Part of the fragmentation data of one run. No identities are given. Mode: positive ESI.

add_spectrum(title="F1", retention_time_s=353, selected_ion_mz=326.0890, data=[
    (80.9501, 31),
    (104.9934, 28),
    (156.1044, 38),
    (243.8869, 45),
    (263.8987, 79),
    (282.0582, 29),
    (296.0493, 26),
    (302.1370, 32),
    (311.0699, 100),
    (312.0792, 35),
    (313.0638, 18),
    (324.3276, 36)
])

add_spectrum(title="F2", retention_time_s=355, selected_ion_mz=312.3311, data=[
    (82.9442, 9),
    (104.0140, 11),
    (139.1135, 8),
    (184.8901, 7),
    (205.1952, 11),
    (220.8718, 9),
    (228.2038, 9),
    (268.2219, 8),
    (293.2416, 5),
    (310.1230, 8),
    (310.3305, 7),
    (312.3286, 100)
])

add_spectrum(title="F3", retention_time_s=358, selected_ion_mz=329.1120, data=[
    (99.0881, 100),
    (149.0703, 79),
    (162.9002, 52),
    (194.0633, 55),
    (205.1605, 71),
    (244.9043, 88),
    (263.8968, 62),
    (270.1337, 69),
    (295.1378, 40),
    (297.0642, 98),
    (298.0889, 55),
    (299.0745, 48),
    (300.0459, 74),
    (308.0233, 38),
    (312.0817, 60),
    (314.0927, 52),
    (327.0930, 71)
])

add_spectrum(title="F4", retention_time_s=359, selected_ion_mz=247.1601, data=[
    (80.9405, 6),
    (116.9701, 6),
    (124.0869, 100),
    (125.0903, 5),
    (148.0870, 3),
    (175.9811, 3),
    (184.8897, 4),
    (189.1154, 4),
    (206.1476, 6)
])

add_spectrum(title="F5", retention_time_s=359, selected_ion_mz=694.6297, data=[
    (200.8646, 35),
    (253.2233, 41),
    (308.8168, 33),
    (311.2979, 51),
    (341.1597, 35),
    (349.0438, 38),
    (356.1000, 51),
    (388.1718, 41),
    (396.8550, 34),
    (439.3211, 68),
    (446.7034, 35),
    (471.2184, 34),
    (561.5378, 41),
    (656.7975, 41),
    (675.5987, 100),
    (676.6183, 34),
    (691.1262, 39),
    (691.5009, 50)
])

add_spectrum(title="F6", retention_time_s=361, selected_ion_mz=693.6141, data=[
    (80.9473, 4),
    (128.0657, 3),
    (136.0447, 3),
    (194.0303, 4),
    (222.2247, 4),
    (297.2586, 5),
    (346.7913, 3),
    (365.8289, 4),
    (383.1742, 3),
    (433.0602, 4),
    (598.9969, 3),
    (601.6937, 3),
    (675.5983, 12),
    (676.6161, 10),
    (677.6072, 6),
    (678.6381, 4),
    (690.5307, 9),
    (693.6128, 100)
])

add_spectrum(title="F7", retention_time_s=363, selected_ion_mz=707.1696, data=[
    (162.0748, 2),
    (226.0451, 3),
    (267.8868, 3),
    (299.0805, 2),
    (301.0819, 3),
    (321.1531, 3),
    (330.9713, 2),
    (342.7862, 2),
    (345.1766, 2),
    (355.0870, 3),
    (369.8313, 2),
    (372.1123, 5),
    (373.0919, 3),
    (415.0374, 2),
    (447.0125, 3),
    (564.8009, 2),
    (615.8040, 2),
    (707.1688, 100)
])

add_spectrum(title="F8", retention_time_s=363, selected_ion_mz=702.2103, data=[
    (223.0658, 51),
    (224.0639, 42),
    (225.0616, 24),
    (281.0514, 32),
    (295.1087, 26),
    (297.0810, 33),
    (299.0650, 37),
    (341.0150, 29),
    (342.0313, 31),
    (355.0694, 91),
    (356.0710, 92),
    (358.0667, 26),
    (359.0325, 28),
    (371.1049, 100),
    (429.0900, 88),
    (431.1000, 32),
    (445.1138, 33),
    (446.1297, 29)
])

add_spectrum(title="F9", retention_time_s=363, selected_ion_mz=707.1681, data=[
    (223.0676, 1),
    (268.0036, 1),
    (281.0449, 2),
    (285.0095, 1),
    (297.0923, 1),
    (299.0655, 1),
    (356.0767, 3),
    (357.0677, 2),
    (371.1012, 3),
    (372.1020, 3),
    (373.1006, 3),
    (374.1017, 1),
    (381.2971, 1),
    (430.0868, 1),
    (431.0846, 1),
    (447.1209, 2),
    (705.2697, 1),
    (707.1688, 100)
])

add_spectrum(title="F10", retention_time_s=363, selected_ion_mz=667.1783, data=[
    (149.0407, 15),
    (221.0866, 13),
    (223.0657, 18),
    (225.0475, 12),
    (239.1004, 27),
    (281.0534, 21),
    (296.1012, 13),
    (342.0180, 34),
    (354.1215, 14),
    (356.0778, 27),
    (359.0290, 82),
    (360.0303, 30),
    (361.0280, 35),
    (362.7904, 16),
    (374.0949, 15),
    (429.0859, 100),
    (430.0956, 47),
    (431.0900, 19)
])

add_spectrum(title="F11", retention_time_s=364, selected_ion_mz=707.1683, data=[
    (82.9436, 1),
    (149.0436, 1),
    (267.9968, 1),
    (281.0484, 1),
    (297.0802, 1),
    (299.0640, 1),
    (299.0894, 1),
    (300.0565, 1),
    (356.0769, 1),
    (357.0711, 1),
    (371.1051, 2),
    (372.1087, 1),
    (373.1032, 3),
    (430.0927, 1),
    (432.0836, 1),
    (446.1208, 1),
    (704.9722, 1),
    (707.1676, 100)
])

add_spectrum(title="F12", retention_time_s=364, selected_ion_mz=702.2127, data=[
    (167.0538, 14),
    (223.0628, 27),
    (281.0508, 32),
    (282.0537, 13),
    (297.0811, 33),
    (299.0797, 17),
    (355.0722, 71),
    (356.0733, 33),
    (359.0351, 26),
    (360.0260, 11),
    (371.1009, 100),
    (372.1019, 27),
    (429.0858, 45),
    (430.0945, 13),
    (445.1333, 29),
    (446.1181, 12),
    (448.1305, 13),
    (559.5136, 20)
])

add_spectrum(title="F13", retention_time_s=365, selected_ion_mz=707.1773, data=[
    (167.0576, 2),
    (186.0875, 2),
    (254.8356, 2),
    (269.0009, 2),
    (343.7755, 2),
    (356.0948, 3),
    (362.8701, 2),
    (372.1008, 2),
    (373.0949, 4),
    (373.1211, 3),
    (375.3186, 2),
    (422.7560, 2),
    (432.9798, 2),
    (503.7745, 2),
    (506.1381, 2),
    (610.0182, 2),
    (644.0286, 2),
    (707.1680, 100)
])

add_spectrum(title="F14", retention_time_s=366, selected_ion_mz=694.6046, data=[
    (82.9453, 42),
    (158.9681, 51),
    (159.0862, 54),
    (174.9693, 37),
    (189.0192, 40),
    (190.9048, 42),
    (214.1608, 51),
    (219.0553, 35),
    (308.8589, 42),
    (355.0954, 37),
    (400.7253, 37),
    (403.3174, 41),
    (439.3172, 87),
    (442.2670, 38),
    (559.5220, 38),
    (675.6203, 100),
    (676.6075, 66),
    (677.5871, 91)
])

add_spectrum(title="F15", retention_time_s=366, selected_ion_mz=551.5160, data=[
    (80.9485, 41),
    (107.9634, 58),
    (165.9205, 41),
    (223.8875, 39),
    (250.8151, 45),
    (296.2578, 100),
    (298.3452, 60),
    (313.2849, 55),
    (332.2641, 37),
    (397.9929, 40),
    (402.1480, 46),
    (421.7979, 41),
    (422.8955, 38),
    (443.8071, 47),
    (465.3035, 38),
    (482.2106, 59),
    (548.6004, 48),
    (549.3920, 49)
])

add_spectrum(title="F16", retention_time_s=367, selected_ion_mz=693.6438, data=[
    (123.0530, 25),
    (147.9995, 23),
    (156.1397, 32),
    (230.9885, 26),
    (246.8509, 23),
    (309.1488, 28),
    (353.7957, 22),
    (356.0844, 22),
    (439.3154, 49),
    (440.3103, 58),
    (441.7411, 23),
    (478.9430, 24),
    (486.0039, 25),
    (560.5068, 25),
    (574.5834, 23),
    (675.5980, 100),
    (678.6268, 23),
    (691.5222, 35)
])

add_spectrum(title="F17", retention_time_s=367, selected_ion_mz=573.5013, data=[
    (117.9641, 10),
    (155.1100, 9),
    (208.8885, 9),
    (223.9955, 10),
    (269.8249, 8),
    (276.8151, 10),
    (285.8199, 9),
    (317.0054, 9),
    (368.1226, 10),
    (371.1537, 10),
    (376.7460, 14),
    (402.7318, 8),
    (404.7596, 9),
    (408.8361, 8),
    (485.8272, 8),
    (522.7277, 10),
    (533.0079, 9),
    (573.4990, 100)
])

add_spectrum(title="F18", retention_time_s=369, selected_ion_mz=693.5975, data=[
    (141.8435, 27),
    (190.8978, 25),
    (217.1061, 23),
    (287.1598, 26),
    (312.7783, 23),
    (326.0639, 24),
    (369.8301, 46),
    (401.2054, 24),
    (410.0164, 24),
    (433.1116, 25),
    (560.5177, 24),
    (605.3149, 24),
    (621.3320, 31),
    (675.4900, 34),
    (675.6035, 100),
    (676.9533, 24),
    (678.5790, 36),
    (679.5888, 35)
])

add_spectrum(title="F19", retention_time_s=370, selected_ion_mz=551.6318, data=[
    (107.9690, 16),
    (196.8644, 20),
    (198.8603, 23),
    (200.8593, 19),
    (275.2416, 22),
    (282.2852, 39),
    (297.2630, 25),
    (299.3080, 19),
    (326.8113, 19),
    (359.7942, 22),
    (379.1465, 19),
    (390.7274, 15),
    (419.7743, 22),
    (437.9956, 22),
    (511.2478, 16),
    (518.5676, 22),
    (531.3319, 24),
    (551.6331, 100)
])

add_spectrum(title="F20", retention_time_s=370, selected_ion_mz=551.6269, data=[
    (80.9481, 21),
    (184.8939, 14),
    (190.9007, 12),
    (191.8814, 10),
    (226.9536, 9),
    (251.1384, 10),
    (277.0776, 11),
    (282.2794, 10),
    (283.8459, 10),
    (311.6970, 10),
    (342.7817, 10),
    (361.8680, 11),
    (387.2187, 9),
    (508.7669, 10),
    (532.3494, 9),
    (537.5310, 17),
    (549.9755, 11),
    (551.6257, 100)
])

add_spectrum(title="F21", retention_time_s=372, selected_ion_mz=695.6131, data=[
    (109.1015, 8),
    (123.0366, 6),
    (217.1237, 9),
    (394.3115, 7),
    (409.7312, 9),
    (468.7818, 6),
    (472.0158, 7),
    (576.6069, 6),
    (623.5897, 6),
    (675.5984, 13),
    (676.5968, 19),
    (677.5787, 13),
    (677.6130, 10),
    (692.4556, 7),
    (692.5126, 9),
    (693.5251, 12),
    (693.6129, 100),
    (695.6176, 35)
])

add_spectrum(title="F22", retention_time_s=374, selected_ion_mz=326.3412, data=[
    (90.9750, 25),
    (97.1007, 14),
    (184.8943, 15),
    (203.0351, 12),
    (203.0799, 32),
    (224.8964, 18),
    (233.9036, 18),
    (238.8792, 17),
    (269.1243, 15),
    (280.1117, 18),
    (282.0727, 24),
    (282.2863, 11),
    (285.0656, 14),
    (311.0756, 91),
    (312.0804, 20),
    (313.0647, 22),
    (326.3440, 100)
])

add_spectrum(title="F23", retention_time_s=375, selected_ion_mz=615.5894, data=[
    (156.9637, 6),
    (259.0792, 7),
    (269.0207, 7),
    (269.8152, 7),
    (278.8023, 7),
    (300.0617, 6),
    (300.9374, 7),
    (304.9810, 7),
    (344.7685, 7),
    (354.7628, 6),
    (413.9701, 8),
    (432.4783, 8),
    (435.1117, 7),
    (452.7302, 6),
    (559.5238, 6),
    (569.7485, 7),
    (573.0175, 9),
    (615.5804, 100)
])

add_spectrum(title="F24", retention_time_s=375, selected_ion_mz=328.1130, data=[
    (136.0489, 15),
    (158.9589, 9),
    (173.1570, 10),
    (182.0660, 9),
    (189.9057, 10),
    (220.8649, 9),
    (243.8915, 11),
    (267.1895, 9),
    (280.1214, 9),
    (286.0749, 9),
    (291.2749, 10),
    (297.1520, 11),
    (311.0725, 15),
    (314.0898, 27),
    (326.0971, 100),
    (326.3421, 21),
    (326.3781, 15),
    (328.1104, 98)
])

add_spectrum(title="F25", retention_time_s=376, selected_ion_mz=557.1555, data=[
    (80.9468, 71),
    (144.0483, 41),
    (165.9300, 62),
    (202.1107, 48),
    (252.0830, 92),
    (319.9822, 49),
    (329.0364, 79),
    (337.0634, 65),
    (343.1085, 46),
    (358.7666, 57),
    (360.7627, 56),
    (411.1349, 44),
    (468.7166, 68),
    (484.3402, 43),
    (499.2770, 100),
    (508.7811, 49),
    (511.0170, 48),
    (527.9849, 41)
])

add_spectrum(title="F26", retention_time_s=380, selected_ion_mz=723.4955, data=[
    (80.9470, 5),
    (196.8619, 5),
    (313.9756, 5),
    (439.2059, 11),
    (495.2700, 27),
    (496.2560, 7),
    (551.3223, 10),
    (552.3329, 8),
    (607.3946, 13),
    (652.3426, 5),
    (663.4531, 36),
    (664.4530, 13),
    (665.4597, 8),
    (682.9667, 5),
    (685.4427, 100),
    (686.4385, 18),
    (687.4442, 12),
    (721.5003, 6)
])

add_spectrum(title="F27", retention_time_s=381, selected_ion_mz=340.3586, data=[
    (80.9473, 4),
    (81.0695, 6),
    (139.1114, 5),
    (156.1398, 7),
    (170.1455, 4),
    (181.1554, 5),
    (187.8959, 5),
    (198.0699, 9),
    (222.9824, 6),
    (233.2284, 7),
    (242.2497, 5),
    (267.1646, 6),
    (285.1157, 9),
    (320.2346, 8),
    (328.0685, 6),
    (338.1853, 5),
    (338.3450, 30),
    (340.3609, 100)
])

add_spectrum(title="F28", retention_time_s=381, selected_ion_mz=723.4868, data=[
    (328.0783, 4),
    (383.1448, 6),
    (439.2032, 6),
    (495.2731, 7),
    (551.3334, 19),
    (552.3309, 6),
    (607.3940, 18),
    (608.3984, 10),
    (663.4572, 29),
    (664.4586, 18),
    (665.4677, 6),
    (685.3522, 6),
    (685.4338, 100),
    (686.3901, 5),
    (686.4400, 42),
    (687.4257, 8),
    (687.6621, 5),
    (721.4771, 4)
])

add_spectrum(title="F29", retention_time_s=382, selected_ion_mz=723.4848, data=[
    (383.1397, 3),
    (386.6855, 3),
    (439.1970, 3),
    (440.2197, 9),
    (495.2617, 12),
    (496.2777, 3),
    (497.2793, 2),
    (541.0263, 2),
    (551.3304, 18),
    (552.3323, 5),
    (582.4450, 3),
    (607.3910, 15),
    (608.3954, 7),
    (663.4507, 38),
    (664.4584, 19),
    (665.4445, 3),
    (685.4343, 100),
    (686.4375, 29)
])

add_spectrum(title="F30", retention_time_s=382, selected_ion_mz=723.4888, data=[
    (327.0792, 2),
    (383.1366, 3),
    (439.2061, 7),
    (495.2720, 11),
    (551.3265, 9),
    (552.3293, 4),
    (607.3932, 15),
    (608.3928, 6),
    (609.4179, 3),
    (663.4573, 32),
    (664.4537, 13),
    (665.4598, 4),
    (666.4420, 2),
    (685.4354, 100),
    (686.4373, 45),
    (687.4427, 6)
])

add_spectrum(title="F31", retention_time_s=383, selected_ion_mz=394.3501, data=[
    (80.9431, 9),
    (90.9764, 7),
    (107.9668, 12),
    (190.0796, 12),
    (190.9058, 6),
    (198.8810, 6),
    (198.9602, 7),
    (265.8789, 9),
    (281.1742, 7),
    (299.3054, 5),
    (321.3447, 6),
    (371.7974, 8),
    (391.9679, 6),
    (392.1900, 6),
    (394.3473, 100)
])

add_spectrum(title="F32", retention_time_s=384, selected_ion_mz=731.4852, data=[
    (192.1082, 16),
    (203.1078, 11),
    (210.9184, 13),
    (213.9929, 11),
    (277.2253, 20),
    (564.9813, 12),
    (569.5719, 11),
    (583.0662, 11),
    (614.8188, 11),
    (615.5689, 10),
    (685.4267, 10),
    (686.3865, 13),
    (686.4397, 99),
    (687.4398, 100),
    (688.4561, 29),
    (688.9077, 11),
    (689.4352, 18),
    (728.4869, 12)
])

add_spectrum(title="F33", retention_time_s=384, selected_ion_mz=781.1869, data=[
    (223.0621, 4),
    (224.0598, 2),
    (282.0553, 4),
    (299.0602, 4),
    (355.0668, 6),
    (356.0692, 8),
    (357.0757, 5),
    (359.0259, 3),
    (361.0255, 4),
    (371.1093, 8),
    (372.1018, 6),
    (374.1053, 6),
    (430.0911, 3),
    (447.1259, 3),
    (447.1455, 3),
    (505.1062, 2),
    (663.4593, 4),
    (781.1870, 100)
])

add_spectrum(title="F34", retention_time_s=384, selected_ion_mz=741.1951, data=[
    (167.0623, 16),
    (239.0959, 23),
    (281.0530, 62),
    (299.0614, 100),
    (300.0599, 23),
    (301.0654, 15),
    (341.0187, 30),
    (343.0190, 14),
    (356.0694, 21),
    (359.0276, 23),
    (401.9865, 18),
    (415.0396, 19),
    (429.0960, 60),
    (430.0846, 14),
    (431.0872, 17),
    (503.1068, 21),
    (504.1088, 21),
    (685.4390, 35)
])

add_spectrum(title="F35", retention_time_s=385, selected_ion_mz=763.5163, data=[
    (101.0705, 100),
    (102.0789, 11),
    (167.0527, 12),
    (198.8649, 9),
    (223.0659, 10),
    (304.8773, 10),
    (342.0358, 12),
    (344.8000, 12),
    (415.1031, 8),
    (447.1258, 9),
    (576.9772, 11),
    (603.6353, 10),
    (610.6585, 12),
    (645.1790, 10),
    (647.5629, 9),
    (664.3217, 12),
    (664.4774, 11),
    (721.7455, 10)
])

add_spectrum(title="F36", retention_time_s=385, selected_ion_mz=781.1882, data=[
    (223.0636, 3),
    (224.0695, 3),
    (283.0434, 2),
    (297.0856, 4),
    (355.0716, 8),
    (356.0730, 5),
    (357.0653, 3),
    (360.0287, 2),
    (371.1086, 4),
    (372.1046, 5),
    (373.0994, 5),
    (374.0979, 3),
    (430.0920, 3),
    (431.0864, 2),
    (445.1252, 5),
    (446.1325, 4),
    (447.1154, 2),
    (781.1860, 100)
])

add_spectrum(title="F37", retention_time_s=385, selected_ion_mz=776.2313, data=[
    (223.0644, 46),
    (266.9980, 15),
    (281.0539, 19),
    (285.0126, 14),
    (297.0842, 33),
    (299.0620, 37),
    (341.0202, 19),
    (355.0713, 65),
    (356.0704, 45),
    (357.0661, 23),
    (359.0294, 21),
    (371.1016, 100),
    (372.0995, 47),
    (373.0999, 22),
    (429.0919, 43),
    (430.0932, 24),
    (445.1212, 55),
    (503.1060, 20)
])

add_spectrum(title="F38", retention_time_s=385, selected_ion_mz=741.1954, data=[
    (149.0470, 10),
    (167.0590, 10),
    (225.0459, 21),
    (239.0955, 30),
    (281.0507, 43),
    (299.0625, 100),
    (300.0627, 30),
    (313.1142, 12),
    (342.0154, 14),
    (344.9720, 12),
    (355.0817, 22),
    (356.0707, 16),
    (359.0273, 16),
    (415.0364, 32),
    (429.0919, 33),
    (430.0884, 11),
    (503.1131, 36),
    (685.4412, 16)
])

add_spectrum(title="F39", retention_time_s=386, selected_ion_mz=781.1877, data=[
    (223.0646, 2),
    (283.0444, 2),
    (297.0819, 3),
    (299.0588, 3),
    (300.0606, 2),
    (341.0218, 2),
    (355.0706, 2),
    (356.0752, 6),
    (357.0720, 4),
    (371.1021, 9),
    (372.1051, 9),
    (373.0984, 6),
    (429.0818, 2),
    (445.1218, 5),
    (446.1220, 4),
    (447.1212, 4),
    (503.1108, 2),
    (781.1880, 100)
])

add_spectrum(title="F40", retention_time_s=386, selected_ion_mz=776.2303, data=[
    (223.0631, 67),
    (266.9983, 27),
    (281.0532, 16),
    (285.0129, 33),
    (297.0905, 55),
    (299.0640, 42),
    (300.0654, 28),
    (355.0730, 100),
    (356.0712, 35),
    (357.0725, 26),
    (359.0266, 28),
    (371.1037, 96),
    (372.1011, 42),
    (373.1032, 44),
    (429.0868, 27),
    (445.1244, 46),
    (446.1336, 31),
    (503.0937, 17)
])

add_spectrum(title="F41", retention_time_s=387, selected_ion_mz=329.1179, data=[
    (158.9638, 12),
    (172.0149, 12),
    (182.0659, 16),
    (212.0872, 10),
    (217.8966, 14),
    (260.8599, 12),
    (266.1064, 13),
    (266.9672, 14),
    (284.8226, 14),
    (291.1282, 12),
    (294.1368, 9),
    (298.0752, 16),
    (312.0913, 12),
    (314.0930, 24),
    (326.0016, 14),
    (327.1024, 26),
    (327.1576, 10),
    (329.1131, 100)
])

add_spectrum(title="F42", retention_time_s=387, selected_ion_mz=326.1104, data=[
    (80.9483, 52),
    (82.9458, 35),
    (90.9770, 40),
    (96.9213, 38),
    (120.0826, 42),
    (150.0928, 49),
    (176.9721, 34),
    (243.8797, 32),
    (256.1115, 43),
    (261.8902, 56),
    (268.0575, 41),
    (280.0736, 35),
    (286.0684, 40),
    (296.0584, 35),
    (299.0767, 44),
    (310.0652, 40),
    (311.0751, 100),
    (312.0807, 29)
])

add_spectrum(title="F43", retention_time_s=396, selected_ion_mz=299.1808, data=[
    (83.0263, 14),
    (239.2540, 8),
    (241.9008, 9),
    (299.1837, 100)
])

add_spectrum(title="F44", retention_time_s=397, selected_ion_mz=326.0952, data=[
    (80.9467, 22),
    (107.0847, 9),
    (118.9606, 10),
    (184.1006, 12),
    (230.9161, 9),
    (243.8841, 16),
    (257.7242, 8),
    (261.8933, 21),
    (262.8929, 13),
    (279.9058, 10),
    (281.9032, 14),
    (283.1306, 8),
    (287.0618, 8),
    (296.0605, 9),
    (311.0739, 14),
    (314.0904, 22),
    (324.3187, 8),
    (326.0999, 100)
])

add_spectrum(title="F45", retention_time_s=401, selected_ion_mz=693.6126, data=[
    (117.0913, 5),
    (132.9979, 4),
    (186.9075, 5),
    (188.0019, 4),
    (190.9032, 5),
    (206.8795, 5),
    (264.0833, 6),
    (287.1006, 6),
    (336.7883, 5),
    (340.8222, 7),
    (365.7679, 4),
    (439.3140, 9),
    (626.7729, 5),
    (635.1406, 6),
    (675.6098, 27),
    (676.6080, 6),
    (691.1318, 4),
    (693.6180, 100)
])

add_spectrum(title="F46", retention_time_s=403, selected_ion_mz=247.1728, data=[
    (82.9454, 8),
    (104.9950, 8),
    (124.0667, 8),
    (124.0880, 100),
    (125.0874, 18),
    (164.9644, 7),
    (165.1093, 8),
    (190.1239, 6),
    (206.1416, 15),
    (230.1010, 7),
    (235.8998, 4),
    (241.8765, 5),
    (245.0936, 5),
    (247.1691, 15)
])

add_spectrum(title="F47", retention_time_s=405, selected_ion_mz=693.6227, data=[
    (190.9010, 6),
    (199.9230, 8),
    (229.1387, 6),
    (257.9507, 6),
    (287.0140, 5),
    (355.8616, 5),
    (357.2193, 6),
    (399.7639, 6),
    (410.9108, 6),
    (413.1030, 6),
    (500.9886, 6),
    (599.3963, 6),
    (654.2560, 5),
    (661.9564, 5),
    (672.7997, 7),
    (675.6078, 10),
    (676.6212, 9),
    (693.6141, 100)
])

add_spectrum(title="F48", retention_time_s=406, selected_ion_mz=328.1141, data=[
    (80.9460, 9),
    (90.9750, 12),
    (107.9663, 9),
    (140.8983, 8),
    (150.0926, 16),
    (180.0474, 9),
    (184.8915, 8),
    (190.9039, 9),
    (224.8597, 8),
    (237.0884, 10),
    (269.0931, 8),
    (281.1151, 14),
    (285.0677, 8),
    (296.0454, 11),
    (311.0704, 23),
    (313.0936, 21),
    (326.0979, 76),
    (328.1111, 100)
])

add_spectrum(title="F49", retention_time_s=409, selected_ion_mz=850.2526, data=[
    (223.0663, 54),
    (267.0001, 14),
    (281.0528, 16),
    (297.0901, 21),
    (299.0599, 26),
    (341.0163, 26),
    (342.0145, 13),
    (355.0714, 98),
    (356.0712, 38),
    (360.0356, 14),
    (371.1042, 100),
    (372.1043, 21),
    (373.1118, 42),
    (429.0887, 32),
    (430.0760, 16),
    (445.1333, 25),
    (446.1228, 27),
    (577.1220, 14)
])

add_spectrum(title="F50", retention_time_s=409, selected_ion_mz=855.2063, data=[
    (167.0522, 2),
    (281.0530, 3),
    (299.0634, 3),
    (355.0710, 10),
    (356.0732, 7),
    (357.0722, 5),
    (359.0317, 3),
    (360.0269, 2),
    (371.1044, 12),
    (372.1048, 7),
    (373.0960, 3),
    (374.1033, 2),
    (429.0964, 3),
    (431.0915, 2),
    (445.1225, 3),
    (446.1397, 3),
    (447.1191, 7),
    (855.2067, 100)
])

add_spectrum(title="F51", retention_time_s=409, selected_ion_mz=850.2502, data=[
    (223.0621, 14),
    (225.0519, 11),
    (267.0059, 18),
    (281.0486, 13),
    (297.0865, 15),
    (299.0643, 23),
    (341.0190, 10),
    (355.0728, 100),
    (356.0729, 22),
    (357.0685, 31),
    (359.0296, 20),
    (360.0324, 10),
    (371.1029, 55),
    (372.1014, 21),
    (373.1059, 11),
    (429.0925, 20),
    (445.1197, 27),
    (446.1208, 25)
])

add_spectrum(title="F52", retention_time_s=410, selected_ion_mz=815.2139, data=[
    (207.0312, 12),
    (223.0653, 11),
    (239.0997, 38),
    (240.0982, 21),
    (255.9789, 18),
    (267.9981, 12),
    (281.0497, 41),
    (299.0631, 26),
    (301.0605, 16),
    (311.2231, 11),
    (355.0727, 100),
    (356.0728, 30),
    (357.0744, 25),
    (359.0298, 19),
    (429.1047, 31),
    (453.2478, 14),
    (686.3840, 13),
    (747.9608, 17)
])

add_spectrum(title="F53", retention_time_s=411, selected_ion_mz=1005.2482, data=[
    (157.0013, 21),
    (196.8612, 13),
    (225.0697, 20),
    (281.0485, 15),
    (300.8976, 15),
    (341.0147, 13),
    (356.0681, 18),
    (362.0410, 21),
    (431.0823, 19),
    (494.7464, 23),
    (496.9579, 16),
    (548.6067, 15),
    (550.7816, 14),
    (643.5849, 15),
    (805.0516, 18),
    (982.7832, 19),
    (1003.2473, 80),
    (1005.2405, 100)
])

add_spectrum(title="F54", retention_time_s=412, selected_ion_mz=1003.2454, data=[
    (178.9028, 14),
    (221.0870, 19),
    (297.0851, 19),
    (299.0619, 16),
    (344.0076, 20),
    (355.0674, 14),
    (360.0222, 14),
    (371.1020, 22),
    (373.1022, 29),
    (383.1804, 13),
    (414.0533, 15),
    (430.0877, 14),
    (446.1274, 15),
    (447.1027, 23),
    (726.1594, 14),
    (775.4101, 18),
    (1001.2534, 14),
    (1003.2338, 100)
])

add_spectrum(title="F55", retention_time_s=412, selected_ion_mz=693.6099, data=[
    (106.9646, 7),
    (115.9635, 9),
    (183.1012, 8),
    (243.9915, 10),
    (245.9054, 7),
    (249.1938, 9),
    (301.9020, 11),
    (305.9003, 8),
    (358.7413, 7),
    (500.2332, 7),
    (512.4445, 7),
    (633.0278, 7),
    (650.9383, 7),
    (675.6144, 24),
    (676.6110, 19),
    (677.6094, 10),
    (691.4713, 8),
    (693.6118, 100)
])

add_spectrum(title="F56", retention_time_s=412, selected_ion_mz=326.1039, data=[
    (149.0565, 22),
    (158.9652, 36),
    (196.0709, 29),
    (197.0944, 25),
    (213.0323, 26),
    (256.8890, 39),
    (261.8904, 73),
    (269.1249, 24),
    (269.9015, 21),
    (273.0747, 24),
    (279.9102, 32),
    (285.0741, 27),
    (297.0528, 26),
    (298.0608, 21),
    (311.0710, 100),
    (312.0774, 58),
    (313.0982, 37),
    (324.2419, 21)
])

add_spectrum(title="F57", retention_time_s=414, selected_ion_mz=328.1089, data=[
    (82.9410, 13),
    (137.0597, 6),
    (151.0968, 9),
    (206.0703, 7),
    (245.9527, 8),
    (248.9930, 7),
    (259.0846, 7),
    (261.8928, 7),
    (269.1369, 9),
    (271.0697, 8),
    (296.0525, 12),
    (298.1529, 6),
    (311.0751, 31),
    (312.3383, 8),
    (313.0813, 15),
    (314.0927, 5),
    (326.0963, 100),
    (328.1116, 70)
])

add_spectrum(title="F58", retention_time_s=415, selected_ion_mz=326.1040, data=[
    (90.9753, 42),
    (107.9677, 28),
    (115.9627, 20),
    (185.0375, 21),
    (193.8712, 28),
    (243.0088, 25),
    (243.0894, 20),
    (243.8793, 21),
    (244.8769, 25),
    (252.1132, 26),
    (255.1218, 31),
    (268.0516, 21),
    (280.2881, 21),
    (282.3141, 29),
    (295.1360, 20),
    (296.0495, 74),
    (311.0741, 100),
    (312.0687, 23)
])

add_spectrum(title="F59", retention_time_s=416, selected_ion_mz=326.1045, data=[
    (80.9481, 36),
    (90.9775, 27),
    (126.1684, 26),
    (150.0869, 38),
    (180.0370, 29),
    (183.9948, 25),
    (204.0320, 24),
    (230.8662, 25),
    (233.9075, 40),
    (243.8841, 29),
    (261.8968, 49),
    (266.1757, 26),
    (280.1005, 27),
    (296.0456, 79),
    (299.0812, 26),
    (311.0699, 100),
    (313.0847, 43),
    (324.2205, 24)
])

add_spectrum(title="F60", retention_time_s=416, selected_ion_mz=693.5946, data=[
    (139.0531, 27),
    (165.9282, 44),
    (190.9064, 32),
    (203.0258, 29),
    (206.8868, 29),
    (223.8884, 26),
    (309.2816, 36),
    (332.8658, 30),
    (337.8384, 28),
    (440.3247, 43),
    (455.7159, 58),
    (499.1967, 26),
    (527.1017, 26),
    (629.6088, 33),
    (651.7452, 29),
    (675.5999, 100),
    (690.9857, 27),
    (691.4650, 32)
])

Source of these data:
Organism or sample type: Homo sapiens
MS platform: maXis
Study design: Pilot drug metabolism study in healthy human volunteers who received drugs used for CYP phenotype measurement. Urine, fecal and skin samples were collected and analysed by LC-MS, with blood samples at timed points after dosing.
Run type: standard
Project: DrugMetabolism
MassIVE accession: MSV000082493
